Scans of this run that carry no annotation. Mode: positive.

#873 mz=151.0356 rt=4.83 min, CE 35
Ion m/z   Int.
109.9902  1.000
111.0537  0.098
127.9227  0.049

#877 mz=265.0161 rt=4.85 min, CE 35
Ion m/z   Int.
223.9275  1.000
241.7163  0.180

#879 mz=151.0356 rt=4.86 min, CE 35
Ion m/z   Int.
109.9782  1.000
111.0094  0.101
127.8569  0.045

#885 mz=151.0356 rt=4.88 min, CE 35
Ion m/z   Int.
109.9940  1.000
110.9858  0.105
127.8933  0.052

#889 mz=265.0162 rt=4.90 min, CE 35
Ion m/z   Int.
223.9263  1.000
241.8206  0.161

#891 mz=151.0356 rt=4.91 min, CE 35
Ion m/z   Int.
109.9821  1.000
111.1088  0.108
127.9012  0.057

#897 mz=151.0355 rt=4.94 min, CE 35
Ion m/z   Int.
109.9808  1.000
110.9980  0.068
127.9961  0.041

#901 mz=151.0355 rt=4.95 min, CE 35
Ion m/z   Int.
112.0231  1.000
111.1531  0.059
129.8374  0.052

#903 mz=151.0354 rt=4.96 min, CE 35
Ion m/z   Int.
109.9866  1.000
110.9676  0.079
127.8995  0.047

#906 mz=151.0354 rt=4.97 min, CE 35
Ion m/z   Int.
111.0353  1.000
112.0341  0.921
110.0036  0.164
128.9563  0.054
129.9582  0.040

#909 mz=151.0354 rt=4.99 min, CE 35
Ion m/z   Int.
110.0163  1.000
110.9889  0.065
127.9732  0.038

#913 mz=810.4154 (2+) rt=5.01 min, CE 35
Ion m/z   Int.
736.3763  1.000
737.0209  0.815
802.0606  0.603
679.7708  0.518
680.5237  0.495
1164.4252 0.364
788.0715  0.248
666.0331  0.238
1165.4893 0.227
1221.5256 0.172
722.4084  0.162
1065.4670 0.150
801.4138  0.112
1222.6406 0.103
723.0579  0.100
994.4105  0.082
1066.4385 0.069
793.4484  0.057

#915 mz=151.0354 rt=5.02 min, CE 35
Ion m/z   Int.
109.9991  1.000
110.9929  0.088
127.8509  0.050

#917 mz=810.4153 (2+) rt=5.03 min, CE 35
Ion m/z   Int.
736.3416  1.000
736.9501  0.612
679.8138  0.514
680.5544  0.433
737.5695  0.286
1164.4241 0.269
722.6011  0.231
1165.4860 0.195
802.0664  0.189
666.5978  0.161
788.5641  0.156
665.8034  0.149
787.8826  0.145
1065.4122 0.139
1221.4995 0.109
793.0684  0.108
1066.3993 0.079
1222.4578 0.071

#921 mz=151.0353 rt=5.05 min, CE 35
Ion m/z   Int.
109.9727  1.000
110.9843  0.070
127.9048  0.043

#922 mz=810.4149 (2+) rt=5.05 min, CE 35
Ion m/z   Int.
736.3412  1.000
737.0491  0.907
679.7501  0.499
680.3765  0.383
1164.4730 0.305
801.7415  0.229
1165.4741 0.198
681.0641  0.182
788.6070  0.165
787.8527  0.163
723.1063  0.152
1221.4797 0.150
1065.4788 0.147
722.3516  0.144
666.5367  0.132
665.8331  0.104
793.1138  0.098
738.0005  0.096

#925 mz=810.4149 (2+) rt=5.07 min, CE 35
Ion m/z   Int.
737.0427  1.000
802.1279  0.620
736.3616  0.538
680.5466  0.491
679.8310  0.309
1164.4983 0.242
1165.4889 0.195
788.1873  0.185
666.5562  0.137
723.1213  0.120
1065.4620 0.100
801.5001  0.091
1222.5273 0.090
1221.4958 0.086
722.4068  0.084
665.7512  0.081
1066.4841 0.071
994.3973  0.061

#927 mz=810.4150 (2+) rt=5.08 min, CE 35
Ion m/z   Int.
736.6046  1.000
680.0492  0.507
737.4824  0.232
1164.4089 0.207
788.0809  0.155
666.0969  0.127
801.7586  0.126
1165.5625 0.118
723.2578  0.107
681.0682  0.097
1065.3970 0.094
793.4561  0.075
1221.5295 0.072
722.3832  0.067
1222.5200 0.055
994.4931  0.049
1066.4945 0.049
727.7365  0.048

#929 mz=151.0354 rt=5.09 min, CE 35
Ion m/z   Int.
109.9878  1.000
110.9468  0.078
127.9671  0.043
133.0097  0.037

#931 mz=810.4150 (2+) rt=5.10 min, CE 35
Ion m/z   Int.
737.0818  1.000
680.6354  0.397
736.3904  0.374
801.8712  0.355
679.9092  0.335
802.5262  0.319
1164.5256 0.197
788.2748  0.180
1165.4645 0.176
666.1772  0.156
723.1180  0.126
1066.5178 0.084
1222.5493 0.080
1166.4685 0.080
1221.5011 0.075
1065.4264 0.075
722.3864  0.063
793.6180  0.057

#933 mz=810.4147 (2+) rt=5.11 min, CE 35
Ion m/z   Int.
736.3441  1.000
737.0530  0.814
679.8519  0.443
680.5458  0.344
1164.5088 0.278
801.8611  0.227
788.1367  0.207
666.1979  0.185
722.5869  0.178
1165.5576 0.171
1065.3934 0.131
793.2098  0.114
1221.4631 0.098
737.8932  0.081
1066.5110 0.076
994.3917  0.074
1222.5897 0.072
723.6392  0.069

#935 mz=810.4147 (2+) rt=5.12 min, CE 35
Ion m/z   Int.
736.6237  1.000
680.5065  0.328
679.8505  0.290
737.5910  0.266
802.0417  0.257
1164.4707 0.188
788.0652  0.146
666.0567  0.134
1165.5360 0.131
1065.3829 0.087
1221.5061 0.080
723.1144  0.076
801.4260  0.068
793.2088  0.066
722.4567  0.062
1066.4602 0.053
1166.4980 0.046
1222.5339 0.045

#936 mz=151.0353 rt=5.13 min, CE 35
Ion m/z   Int.
110.0287  1.000
133.0379  0.043
110.9955  0.039
127.9451  0.033

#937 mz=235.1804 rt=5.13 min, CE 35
Ion m/z   Int.
86.0514   1.000
87.0507   0.500
166.1932  0.249
195.0491  0.038
151.1420  0.032

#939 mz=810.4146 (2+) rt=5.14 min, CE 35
Ion m/z   Int.
736.3502  1.000
737.1257  0.917
680.5054  0.483
679.7982  0.472
1164.4558 0.300
788.1516  0.287
722.5699  0.237
801.7679  0.220
1165.5159 0.173
665.8080  0.145
1065.4636 0.135
1221.4524 0.131
666.6281  0.105
793.7158  0.098
1222.5692 0.080
994.4113  0.075
1066.4668 0.074
1166.4707 0.058

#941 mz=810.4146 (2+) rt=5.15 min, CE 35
Ion m/z   Int.
737.0306  1.000
736.2841  0.800
680.0854  0.757
801.7887  0.384
1164.4778 0.294
788.0591  0.292
722.6404  0.213
1165.5017 0.179
681.1210  0.148
1065.4341 0.140
1221.4921 0.132
802.3934  0.111
665.8646  0.106
666.5423  0.105
1222.5500 0.083
1066.4634 0.080
793.0947  0.079
994.3824  0.076

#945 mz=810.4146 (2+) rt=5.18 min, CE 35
Ion m/z   Int.
736.5580  1.000
680.0532  0.473
737.5280  0.207
1164.4368 0.203
801.8807  0.151
722.6369  0.133
681.0891  0.125
788.6859  0.110
787.8498  0.097
1065.4326 0.092
1165.5090 0.092
665.7953  0.088
1221.5275 0.071
666.6168  0.064
793.1190  0.054
1166.5490 0.047
1222.5266 0.045
994.4971  0.041

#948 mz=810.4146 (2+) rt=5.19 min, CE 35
Ion m/z   Int.
736.6126  1.000
680.0976  0.465
801.9653  0.273
1164.4348 0.193
737.6735  0.184
722.6674  0.139
788.0482  0.137
666.0988  0.136
1165.4568 0.100
1065.4354 0.090
1221.6202 0.078
680.9042  0.071
793.2204  0.054
1166.5071 0.050
1222.5759 0.046
788.8876  0.043
1066.5615 0.043
681.5452  0.041

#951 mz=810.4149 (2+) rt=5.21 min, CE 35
Ion m/z   Int.
736.5493  1.000
680.0446  0.510
737.5446  0.226
1164.4447 0.218
788.0989  0.176
666.1171  0.170
722.6082  0.148
1165.5229 0.130
681.0126  0.124
802.0283  0.100
1065.3646 0.086
1221.4688 0.080
793.2283  0.062
1222.5166 0.060
801.4151  0.048
727.8542  0.048
994.3428  0.044
1066.5146 0.043

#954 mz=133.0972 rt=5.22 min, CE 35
Ion m/z   Int.
115.0776  1.000
116.0313  0.776
87.9984   0.033

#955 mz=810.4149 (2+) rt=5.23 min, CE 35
Ion m/z   Int.
737.1336  1.000
802.1017  0.798
736.4478  0.726
680.4990  0.562
679.8353  0.328
788.3334  0.296
1165.4875 0.251
1164.4005 0.213
666.1906  0.186
722.7099  0.174
1065.4897 0.115
1222.5563 0.107
1221.5940 0.107
1066.4783 0.087
803.0224  0.078
793.6489  0.074
1166.5188 0.064
666.9719  0.062

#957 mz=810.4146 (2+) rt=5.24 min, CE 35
Ion m/z   Int.
736.3843  1.000
737.0721  0.866
679.8743  0.502
680.5176  0.360
1164.4263 0.280
801.9920  0.222
722.5797  0.207
1165.5024 0.186
788.4855  0.168
787.8466  0.141
1065.4301 0.131
665.8472  0.130
1221.4744 0.114
666.6122  0.106
1222.5186 0.098
793.5900  0.092
738.0822  0.090
681.4350  0.078

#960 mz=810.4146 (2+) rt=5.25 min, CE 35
Ion m/z   Int.
736.5452  1.000
680.6048  0.342
801.9114  0.326
679.7641  0.296
737.5262  0.246
1164.5223 0.209
788.0959  0.177
666.0559  0.134
1165.5305 0.134
722.6552  0.130
1065.4272 0.086
1221.5909 0.070
793.6349  0.058
1066.4497 0.054
1222.5083 0.044
1166.5309 0.044
994.4026  0.041
667.0285  0.038

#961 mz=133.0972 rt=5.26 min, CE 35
Ion m/z   Int.
115.0733  1.000
116.0685  0.689
88.9803   0.044

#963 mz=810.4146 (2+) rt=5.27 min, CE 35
Ion m/z   Int.
736.4107  1.000
680.2395  0.975
737.0566  0.889
1164.4590 0.277
788.1536  0.261
666.1368  0.217
801.7720  0.212
1165.5249 0.193
722.6093  0.189
1065.4104 0.139
1221.4835 0.121
793.0842  0.090
1066.5422 0.087
1222.4613 0.087
994.3649  0.080
738.0065  0.072
1166.5667 0.066
794.0014  0.060

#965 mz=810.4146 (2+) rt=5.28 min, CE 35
Ion m/z   Int.
736.5970  1.000
680.6040  0.329
801.7851  0.256
679.7719  0.232
737.6440  0.187
1164.4351 0.181
1165.5256 0.114
666.0829  0.108
722.6155  0.107
788.5598  0.107
787.7839  0.087
1065.4243 0.072
1221.5483 0.071
802.5606  0.058
794.1255  0.056
727.9377  0.052
994.4006  0.050
793.1728  0.043

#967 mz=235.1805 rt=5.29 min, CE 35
Ion m/z   Int.
86.0650   1.000
87.1017   0.498
166.1057  0.155

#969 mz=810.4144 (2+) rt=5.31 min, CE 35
Ion m/z   Int.
736.3469  1.000
737.1311  0.960
680.4792  0.523
679.8268  0.462
1164.3920 0.336
722.6326  0.245
1165.4528 0.211
666.5645  0.187
802.1794  0.169
1065.4089 0.163
788.5353  0.147
665.7401  0.137
787.8628  0.133
1221.5508 0.130
681.5401  0.117
1166.4324 0.116
793.6317  0.112
801.4387  0.104

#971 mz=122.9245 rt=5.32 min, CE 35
Ion m/z   Int.
103.9700  1.000
80.9207   0.229
113.9925  0.215
113.1494  0.187
61.0290   0.181
88.1241   0.142
105.0782  0.081
94.1266   0.073
96.0757   0.068
106.0950  0.066
102.1112  0.060
99.0014   0.051
67.1010   0.040

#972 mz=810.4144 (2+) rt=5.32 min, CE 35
Ion m/z   Int.
737.0812  1.000
736.3367  0.992
801.9471  0.475
679.8415  0.452
680.4597  0.349
1164.4456 0.309
788.1183  0.273
1165.4893 0.210
666.1083  0.196
681.0613  0.172
723.1294  0.152
1065.4189 0.137
722.3592  0.121
1221.5100 0.121
738.0494  0.091
793.6771  0.090
1066.4780 0.090
1222.5078 0.079

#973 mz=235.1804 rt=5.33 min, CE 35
Ion m/z   Int.
86.0533   1.000
87.0894   0.541
166.1373  0.139

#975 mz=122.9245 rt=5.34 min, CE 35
Ion m/z   Int.
103.9335  1.000
60.9338   0.802
78.9308   0.473
95.0378   0.446
113.9965  0.390
81.0529   0.314
62.0437   0.113
80.0278   0.073

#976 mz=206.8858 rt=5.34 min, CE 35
Ion m/z   Int.
122.8976  1.000

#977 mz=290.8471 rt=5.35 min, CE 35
Ion m/z   Int.
206.8459  1.000
122.9576  0.035

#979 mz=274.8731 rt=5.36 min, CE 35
Ion m/z   Int.
190.9023  1.000
206.8153  0.582
122.8971  0.369

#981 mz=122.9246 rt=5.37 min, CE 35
Ion m/z   Int.
104.1730  1.000
61.8415   0.667
61.2207   0.563
115.0875  0.267
79.1473   0.262
78.4008   0.132
97.0574   0.132
96.3781   0.131

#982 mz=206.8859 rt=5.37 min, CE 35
Ion m/z   Int.
122.9377  1.000

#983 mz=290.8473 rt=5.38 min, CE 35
Ion m/z   Int.
206.8626  1.000
122.9622  0.045

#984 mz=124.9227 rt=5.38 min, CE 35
Ion m/z   Int.
84.9205   1.000
107.1284  0.441
97.1253   0.439
106.0259  0.243
90.0918   0.082
98.1083   0.081
95.9075   0.078
82.1180   0.043
108.0567  0.040
114.9162  0.038

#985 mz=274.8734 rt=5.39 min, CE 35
Ion m/z   Int.
190.9193  1.000
206.8519  0.569
122.9501  0.374

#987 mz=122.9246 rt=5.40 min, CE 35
Ion m/z   Int.
113.7883  1.000
81.3132   0.191
62.9025   0.099
62.1806   0.096

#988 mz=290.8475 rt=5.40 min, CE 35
Ion m/z   Int.
206.8044  1.000
122.9382  0.046

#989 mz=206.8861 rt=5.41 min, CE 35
Ion m/z   Int.
122.8976  1.000

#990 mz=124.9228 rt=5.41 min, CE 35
Ion m/z   Int.
84.8790   1.000
96.9970   0.626
107.9879  0.125
56.9128   0.060
106.1325  0.055
69.0892   0.055

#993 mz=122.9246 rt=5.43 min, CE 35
Ion m/z   Int.
60.4668   1.000
101.8058  0.311
79.5386   0.178
62.0600   0.173
105.2433  0.134
87.9007   0.129
67.1686   0.109

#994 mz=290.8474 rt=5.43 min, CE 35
Ion m/z   Int.
206.8228  1.000
122.9778  0.044

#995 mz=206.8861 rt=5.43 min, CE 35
Ion m/z   Int.
122.9247  1.000

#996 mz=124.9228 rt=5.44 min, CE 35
Ion m/z   Int.
85.0694   1.000
107.0841  0.495
108.0236  0.348
118.0153  0.249
66.9885   0.175
104.1015  0.104
97.0599   0.057

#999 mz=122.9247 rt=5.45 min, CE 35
Ion m/z   Int.
108.5052  1.000

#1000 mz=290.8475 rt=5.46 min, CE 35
Ion m/z   Int.
206.8008  1.000
122.9310  0.044

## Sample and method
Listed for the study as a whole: Jatropha curcas, blank sample
Mass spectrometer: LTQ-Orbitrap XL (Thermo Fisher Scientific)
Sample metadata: organism: Jatropha curcas; dev stage: stage 3; isolate: KDRI2022_SE15_JC0003; tissue: fruit
Study: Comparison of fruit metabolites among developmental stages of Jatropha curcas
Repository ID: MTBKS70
